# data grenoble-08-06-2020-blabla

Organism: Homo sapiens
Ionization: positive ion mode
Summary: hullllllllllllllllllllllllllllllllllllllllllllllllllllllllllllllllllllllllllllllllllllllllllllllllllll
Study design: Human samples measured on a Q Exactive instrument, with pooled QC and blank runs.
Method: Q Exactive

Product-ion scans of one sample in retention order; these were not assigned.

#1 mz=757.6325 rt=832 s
60.0825:9 86.0984:37 125.0020:26 184.0763:100 185.0798:6

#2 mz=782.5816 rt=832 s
60.0825:9 71.0748:5 86.0983:36 125.0019:24 184.0762:100 782.5805:57

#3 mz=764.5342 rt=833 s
55.0559:6 57.0716:19 67.0560:18 69.0717:6 71.0873:15 79.0561:14 81.0718:17 83.0875:5 85.1031:8 86.0984:12 91.0562:20 93.0718:10 95.0875:16 105.0719:9 109.1031:7 117.0719:6 119.0876:6 125.0019:7 131.0878:8 184.0762:28 623.5124:52 764.5314:100

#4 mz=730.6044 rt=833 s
60.0825:8 86.0983:33 125.0019:23 184.0762:100 185.0797:10 730.6133:38

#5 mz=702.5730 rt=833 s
60.0825:8 86.0983:35 87.1016:5 125.0019:25 184.0762:100 185.0797:15 702.5723:63

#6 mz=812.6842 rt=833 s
60.0825:7 86.0983:36 87.1016:4 125.0019:23 184.0762:100 185.0798:12

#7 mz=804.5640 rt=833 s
55.0559:2 56.0512:2 57.0716:5 60.0826:2 67.0560:4 71.0748:6 71.0873:3 79.0561:3 81.0718:4 85.1031:2 86.0983:30 91.0561:4 93.0718:2 95.0874:4 105.0719:3 119.0876:2 125.0019:6 146.9839:25 184.0762:25 313.2780:2 621.4943:3 804.5628:100

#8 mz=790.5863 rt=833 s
60.0825:10 71.0748:5 86.0983:42 125.0019:27 184.0762:100 790.5833:65

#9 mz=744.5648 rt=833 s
60.0825:8 86.0983:37 125.0019:22 184.0762:100 744.5696:58

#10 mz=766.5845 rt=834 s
60.0825:9 71.0748:4 86.0983:41 125.0019:27 184.0761:100 766.5845:66

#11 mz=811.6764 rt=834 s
60.0825:9 71.0748:5 86.0983:43 87.1016:4 98.9861:4 125.0019:29 184.0761:100 185.0797:10

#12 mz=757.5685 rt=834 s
60.0825:8 71.0747:4 86.0983:34 125.0019:23 184.0761:100 185.0797:6 757.5728:21

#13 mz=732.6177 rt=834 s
60.0825:9 71.0748:4 86.0983:38 125.0019:24 184.0762:100

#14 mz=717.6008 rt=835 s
60.0825:8 86.0983:34 125.0019:23 184.0762:100 717.6019:56

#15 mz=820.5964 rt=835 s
60.0825:9 71.0748:5 86.0984:45 125.0019:29 184.0762:100 820.6049:55

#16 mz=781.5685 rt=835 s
60.0825:10 67.0561:5 71.0748:6 81.0716:4 86.0983:51 87.1015:6 98.9860:4 125.0019:25 146.9839:19 184.0761:100 185.0796:11 781.5660:94

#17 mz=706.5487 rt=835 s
60.0825:8 71.0747:4 86.0983:39 125.0019:25 184.0762:100 185.0797:9

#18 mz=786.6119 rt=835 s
60.0825:10 71.0748:4 86.0983:40 125.0019:25 184.0762:100 786.6099:64

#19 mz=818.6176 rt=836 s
60.0825:9 71.0748:5 86.0984:43 125.0019:27 184.0762:100 818.6157:58

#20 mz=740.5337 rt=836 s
55.0559:7 57.0716:22 67.0560:18 69.0717:7 71.0873:15 79.0561:10 81.0718:14 83.0875:6 85.1030:9 86.0982:10 91.0562:17 93.0717:9 95.0875:19 105.0719:10 109.1031:7 119.0875:9 125.0017:6 133.1032:5 184.0762:23 313.2783:10 599.5120:66 740.5335:100

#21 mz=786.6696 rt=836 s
60.0825:9 71.0747:4 86.0983:40 125.0019:27 184.0762:100

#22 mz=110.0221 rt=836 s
78.0006:7 87.0060:100 96.0113:16 110.0221:7

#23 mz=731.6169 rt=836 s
60.0825:7 86.0983:33 125.0019:22 184.0762:100 731.6186:52

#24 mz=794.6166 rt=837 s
60.0825:9 71.0748:5 86.0984:39 125.0019:25 184.0762:100 794.6158:58

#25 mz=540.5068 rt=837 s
60.0825:11 85.0303:100 540.5065:88

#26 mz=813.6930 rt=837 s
60.0825:10 71.0748:5 86.0983:44 87.1016:6 125.0019:28 184.0762:100 185.0797:14 186.0807:5

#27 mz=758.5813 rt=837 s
60.0825:8 86.0983:34 125.0019:22 184.0762:100 758.5801:62

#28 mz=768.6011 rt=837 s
60.0825:9 86.0983:39 125.0019:25 184.0762:100 627.5438:5 768.5977:72

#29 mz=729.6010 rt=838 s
60.0825:7 86.0983:34 125.0019:21 184.0762:100 729.6009:55

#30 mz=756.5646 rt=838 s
60.0825:8 86.0983:37 125.0019:22 184.0762:100 756.5640:68

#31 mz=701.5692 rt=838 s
60.0825:7 86.0983:34 125.0019:20 184.0762:100 701.5688:57

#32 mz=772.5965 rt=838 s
60.0825:9 71.0747:4 86.0983:39 125.0019:25 184.0762:100 772.5958:55

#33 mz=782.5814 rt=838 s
60.0825:8 71.0748:4 86.0984:42 125.0019:26 184.0762:100 782.5804:69

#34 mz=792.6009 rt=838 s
60.0825:8 71.0748:4 86.0983:40 125.0019:26 184.0762:100 792.6001:68

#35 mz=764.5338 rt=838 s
55.0560:6 57.0716:20 67.0560:18 69.0717:6 71.0873:16 79.0561:14 81.0718:14 83.0874:7 85.1031:9 86.0983:11 91.0562:21 93.0718:11 95.0875:18 105.0719:10 109.1032:7 117.0719:7 119.0876:7 125.0019:5 131.0876:7 184.0762:27 623.5123:50 764.5308:100

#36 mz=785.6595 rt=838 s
60.0825:9 71.0748:5 86.0984:43 87.1016:5 98.9861:4 125.0019:27 184.0762:100 185.0798:12

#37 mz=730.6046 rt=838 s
60.0825:9 86.0984:37 125.0019:24 184.0762:100 185.0797:10 730.6134:43

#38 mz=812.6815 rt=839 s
60.0825:10 71.0748:5 86.0984:43 87.1016:5 98.9861:4 125.0019:29 184.0763:100 185.0798:12 186.0807:5

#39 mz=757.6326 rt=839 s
60.0825:9 86.0984:36 125.0020:23 184.0763:100 185.0799:6 757.6231:18

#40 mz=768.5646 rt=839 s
60.0825:9 86.0984:39 125.0020:26 184.0763:100

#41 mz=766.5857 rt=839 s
60.0825:10 71.0747:4 86.0983:41 125.0019:24 184.0762:100 766.5847:59

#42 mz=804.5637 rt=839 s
55.0559:2 57.0716:5 60.0825:3 67.0561:5 69.0716:2 71.0748:6 71.0873:3 79.0561:3 81.0718:4 85.1031:2 86.0983:33 91.0561:5 93.0718:2 95.0876:4 105.0719:3 119.0874:2 125.0020:9 146.9840:25 184.0762:30 313.2785:2 621.4933:4 804.5634:100

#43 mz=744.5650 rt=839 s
60.0825:9 71.0747:4 86.0984:39 125.0020:24 184.0762:100 744.5703:59

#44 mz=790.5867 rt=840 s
60.0825:8 71.0748:4 86.0983:40 125.0019:23 184.0762:100 790.5839:61

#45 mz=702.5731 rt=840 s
60.0825:9 86.0983:40 87.1016:5 125.0019:28 184.0762:100 185.0797:13 702.5724:69

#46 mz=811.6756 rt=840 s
60.0825:9 71.0748:4 86.0984:41 125.0019:26 184.0762:100 185.0797:11

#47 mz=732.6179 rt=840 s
60.0825:7 86.0983:34 125.0019:20 184.0762:100

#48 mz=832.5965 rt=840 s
60.0825:9 71.0747:5 86.0983:44 125.0019:23 146.9839:7 184.0762:100 832.5952:73

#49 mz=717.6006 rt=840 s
60.0825:7 86.0983:34 125.0019:23 184.0762:100 717.6022:58

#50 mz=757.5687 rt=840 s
60.0825:9 86.0984:42 125.0019:27 184.0762:100 185.0797:5

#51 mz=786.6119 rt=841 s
60.0825:9 86.0984:39 125.0019:24 184.0762:100 786.6096:66

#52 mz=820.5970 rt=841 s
60.0825:8 86.0984:37 125.0019:21 184.0762:100 820.6055:60

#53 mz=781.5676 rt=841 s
57.0715:4 60.0824:7 67.0561:5 71.0749:7 81.0718:5 86.0984:43 87.1016:4 95.0874:4 125.0019:21 146.9839:20 184.0762:83 185.0798:9 781.5667:100

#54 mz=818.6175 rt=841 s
60.0825:8 71.0747:5 86.0984:40 125.0019:23 184.0762:100 818.6165:65

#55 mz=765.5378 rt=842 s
55.0559:5 57.0716:23 67.0560:20 69.0716:6 71.0873:14 79.0561:14 81.0717:15 83.0872:5 85.1030:10 86.0983:8 91.0561:19 93.0719:8 95.0874:17 105.0719:10 109.1032:5 117.0720:7 119.0876:6 125.0021:5 131.0876:7 184.0760:22 624.5153:50 765.5376:100

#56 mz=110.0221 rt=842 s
78.0004:8 87.0060:100 96.0112:14 110.0221:7

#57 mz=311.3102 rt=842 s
55.0559:4 57.0716:11 61.0413:3 71.0874:6 73.9371:1 83.0874:5 85.1031:3 100.1141:11 159.0036:1 186.2243:13 229.2307:15 283.3015:1 311.3101:100

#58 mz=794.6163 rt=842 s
60.0825:9 71.0748:4 86.0983:41 125.0019:25 184.0762:100 794.6158:45

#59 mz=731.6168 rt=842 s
60.0825:9 86.0983:40 125.0019:26 184.0762:100 731.6177:53

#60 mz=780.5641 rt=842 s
57.0716:5 60.0825:6 67.0560:7 71.0747:8 71.0874:3 81.0718:7 86.0983:49 95.0876:6 125.0019:20 146.9840:27 184.0762:73 780.5641:100

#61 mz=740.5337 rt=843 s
55.0559:8 57.0716:24 67.0560:20 69.0717:10 71.0873:18 79.0560:10 81.0718:20 83.0874:7 85.1030:9 86.0984:8 91.0561:20 93.0718:9 95.0875:21 105.0719:9 109.1033:7 119.0876:11 125.0018:7 133.1035:5 184.0762:26 313.2783:11 599.5117:64 740.5333:100

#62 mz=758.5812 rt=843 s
60.0825:9 86.0983:38 125.0019:25 184.0762:100 758.5801:58

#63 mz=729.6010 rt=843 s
60.0825:8 86.0983:38 125.0019:24 184.0762:100 729.6008:47
